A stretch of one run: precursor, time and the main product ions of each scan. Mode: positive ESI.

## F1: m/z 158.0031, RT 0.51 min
	78.9974=25
	97.0078=52
	106.9921=100
	125.0027=85

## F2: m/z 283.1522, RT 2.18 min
	50.9420=5
	89.0597=7
	92.8770=6
	265.1408=12
	270.7265=7
	283.1520=100

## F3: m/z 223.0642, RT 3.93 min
	53.0000=9
	57.0340=10
	62.8858=8
	95.0497=12
	109.0229=11
	121.1010=15
	160.0547=11
	165.1273=11
	223.0633=100

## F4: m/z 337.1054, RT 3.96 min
	89.9066=6
	305.3454=6
	314.2812=9
	314.3166=9
	337.1050=100

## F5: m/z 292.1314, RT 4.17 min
	84.0783=6
	273.1192=6
	292.1313=100

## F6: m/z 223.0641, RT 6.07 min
	93.0700=32
	95.0858=21
	107.0643=25
	121.1017=30
	135.0809=33
	150.0534=22
	163.1484=38
	165.1277=30
	209.0120=44
	223.0635=100

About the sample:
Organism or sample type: Homo sapiens
Mass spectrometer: Q Exactive
Study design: Untargeted LC-MS/MS profiling of plasma from patients with osteoarthritis. The runs are individual patient samples together with pooled QC and blanks, with no comparison groups.
Sample: material: plasma; clinical group: osteoarthritis
Project: 05122022 Osteoarthritis plasma
Tags: plasma, arthritis
